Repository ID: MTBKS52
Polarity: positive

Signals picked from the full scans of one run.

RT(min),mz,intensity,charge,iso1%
15.17,286.920,1.4e1,-,-
15.18,112.520,1.1e2,-,-
15.18,223.996,1.1e2,-,-
15.18,554.562,8.0e1,-,-
15.18,574.536,7.9e1,-,-
15.18,512.528,6.8e1,-,-
15.18,632.626,6.5e1,-,-
15.18,142.996,5.6e1,-,-
15.18,138.979,4.9e1,-,-
15.18,544.476,2.8e1,-,-
15.18,100.961,2.8e1,-,-
15.18,111.974,1.3e1,-,-
15.19,113.019,1.2e2,-,-
15.19,140.999,1.2e2,-,-
15.19,548.523,9.5e1,-,-
15.19,658.624,5.5e1,-,-
15.19,553.559,4.9e1,-,-
15.19,656.608,3.1e1,-,-
15.19,611.647,3.0e1,-,-
15.19,668.624,2.9e1,-,-
15.19,117.966,2.7e1,-,-
15.19,502.429,2.1e1,-,-
15.19,673.661,2.0e1,-,-
15.20,496.491,9.1e1,-,-
15.20,588.561,7.0e1,-,-
15.20,537.527,6.9e1,-,-
15.20,482.469,6.4e1,-,-
15.20,664.684,5.8e1,-,-
15.20,110.020,4.7e1,-,-
15.20,647.626,3.5e1,-,-
15.20,653.655,2.4e1,-,-
15.20,573.529,2.3e1,-,-
15.20,536.526,1.1e2,-,-
15.20,115.970,7.5e1,-,-
15.20,145.962,6.4e1,-,-
15.20,625.653,3.6e1,-,-
15.20,113.520,2.2e1,-,-
15.21,622.620,7.8e1,-,-
15.21,652.674,5.7e1,-,-
15.21,156.993,2.9e1,-,-
15.22,675.656,3.1e1,-,-
15.22,515.344,2.9e1,-,-
15.23,592.282,8.4e1,-,-
15.23,146.986,3.7e1,-,-
15.23,495.465,3.4e1,-,-
15.24,562.537,1.0e2,-,-
15.24,574.543,7.8e1,-,-
15.24,628.603,5.3e1,-,-
15.24,165.997,5.3e1,-,-
15.24,518.471,4.8e1,-,-
15.24,284.922,3.2e1,-,-
15.24,700.668,2.3e1,-,-
15.25,520.488,8.1e1,1,55
15.25,186.986,7.9e1,-,-
15.25,548.526,1.1e2,-,-
15.25,526.544,8.2e1,-,-
15.25,630.590,5.9e1,-,-
15.25,589.555,4.3e1,-,-
15.25,110.021,3.9e1,-,-
15.25,424.387,1.1e1,-,-
15.26,540.555,9.2e1,-,-
15.26,636.649,7.7e1,-,-
15.26,563.551,6.4e1,-,-
15.26,577.560,6.1e1,-,-
15.26,243.888,5.2e1,-,-
15.26,635.618,3.9e1,-,-
15.26,639.669,3.0e1,-,-
15.26,156.998,2.5e1,-,-
15.27,534.503,1.1e2,-,-
15.27,632.617,7.6e1,-,-
15.28,471.338,5.6e1,-,-
15.29,552.557,1.2e2,-,-
15.29,594.601,9.9e1,-,-
15.29,345.244,7.4e1,-,-
15.29,146.985,3.5e1,-,-
15.30,554.570,9.7e1,-,-
15.30,634.636,8.7e1,-,-
15.30,563.542,5.5e1,-,-
15.30,101.509,5.1e1,-,-
15.30,633.618,4.5e1,-,-
15.30,678.678,3.9e1,-,-
15.30,100.960,2.9e1,-,-
15.31,582.601,7.6e1,-,-
15.31,579.575,5.7e1,-,-
15.31,528.526,4.3e1,1,36
15.31,617.582,4.1e1,-,-
15.31,483.484,2.1e1,-,-
15.31,103.965,1.4e1,-,-
15.31,592.595,1.1e2,-,-
15.31,561.141,1.0e2,-,-
15.31,540.548,9.6e1,-,-
15.31,614.557,5.8e1,-,-
15.31,484.492,5.8e1,-,-
15.31,466.425,4.4e1,-,-
15.31,511.496,3.3e1,-,-
15.31,625.287,2.6e1,-,-
15.32,574.544,1.0e2,-,-
15.32,648.651,7.9e1,-,-
15.33,606.604,9.4e1,-,-
15.33,600.552,5.3e1,-,-
15.33,379.265,2.9e1,-,-
15.33,113.519,1.7e1,-,-
15.34,510.510,1.1e2,-,-
15.34,526.536,1.1e2,-,-
15.34,616.584,7.4e1,-,-
15.34,142.993,5.4e1,-,-
15.34,137.972,2.4e1,-,-
15.35,534.512,1.1e2,-,-
15.35,630.599,7.2e1,-,-
15.35,676.682,5.8e1,-,-
15.35,626.607,4.8e1,-,-
15.35,672.642,4.6e1,-,-
15.35,523.501,4.3e1,-,-
15.35,188.979,1.6e1,-,-
15.36,620.616,9.6e1,-,-
15.36,609.614,5.4e1,-,-
15.36,114.020,3.0e1,-,-
15.36,645.609,5.0e1,-,-
15.36,142.998,5.0e1,-,-
15.36,507.491,4.3e1,-,-
15.36,639.669,3.2e1,-,-
15.36,657.577,1.5e1,-,-
15.37,117.965,2.9e1,-,-
15.37,615.546,2.2e1,-,-
15.38,591.582,5.5e1,-,-
15.38,649.651,4.7e1,-,-
15.38,138.981,3.3e1,-,-
15.39,512.526,7.6e1,-,-
15.39,325.275,2.6e1,-,-
15.40,576.553,1.2e2,-,-
15.40,634.632,9.6e1,-,-
15.40,646.630,8.6e1,1,49
15.40,101.073,8.3e1,-,-
15.40,535.503,4.8e1,-,-
15.40,691.700,2.6e1,-,-
15.41,660.646,7.1e1,-,-
15.41,581.583,5.8e1,-,-
15.41,661.664,4.3e1,-,-
15.41,497.496,3.4e1,-,-
15.41,101.010,3.0e1,-,-
15.41,136.016,1.3e1,-,-
15.42,113.018,9.0e1,-,-
15.42,186.988,7.8e1,-,-
15.42,609.626,5.4e1,-,-
15.42,558.513,5.3e1,-,-
15.42,480.459,4.8e1,-,-
15.42,661.635,3.7e1,-,-
15.42,470.476,3.6e1,-,-
15.42,114.015,3.4e1,-,-
15.42,531.484,2.4e1,-,-
15.42,594.608,1.2e2,-,-
15.42,622.636,9.2e1,1,58
15.42,644.619,7.2e1,-,-
15.42,662.648,7.1e1,-,-
15.42,551.542,6.8e1,-,-
15.42,577.547,6.0e1,-,-
15.42,521.478,3.2e1,-,-
15.43,572.532,4.9e1,-,-
15.43,165.997,4.7e1,-,-
15.43,555.611,3.6e1,-,-
15.44,634.622,9.8e1,-,-
15.44,546.513,8.3e1,-,-
15.44,624.646,8.3e1,-,-
15.44,558.504,5.1e1,-,-
15.44,470.469,4.1e1,-,-
15.44,675.668,3.7e1,-,-
15.44,467.433,1.4e1,-,-
15.44,735.718,1.3e1,-,-
15.45,145.960,6.3e1,-,-
15.45,699.661,2.1e1,-,-
15.46,600.565,7.4e1,-,-
15.46,589.561,6.7e1,-,-
15.46,658.627,6.3e1,-,-
15.46,577.557,6.1e1,-,-
15.46,674.685,6.1e1,-,-
15.46,537.533,5.4e1,-,-
15.46,561.524,4.5e1,-,-
15.46,665.686,3.5e1,-,-
15.47,648.644,8.9e1,-,-
15.47,593.595,6.9e1,-,-
15.47,525.528,5.7e1,-,-
15.47,583.612,5.3e1,-,-
15.47,642.603,5.0e1,-,-
15.47,143.967,1.2e2,-,-
15.47,534.505,1.1e2,-,-
15.47,140.997,1.0e2,-,-
15.47,508.494,9.4e1,-,-
15.47,632.628,7.6e1,-,-
15.47,551.549,6.2e1,-,-
15.47,146.985,3.7e1,-,-
15.47,136.023,1.7e1,-,-
15.48,554.567,1.2e2,1,42
15.48,508.486,1.0e2,-,-
15.48,568.581,9.9e1,-,-
15.48,574.540,9.6e1,-,-
15.48,496.499,9.3e1,-,-
15.48,520.497,8.2e1,-,-
15.48,662.668,7.4e1,-,-
15.48,704.711,4.3e1,-,-
15.49,596.613,9.0e1,-,-
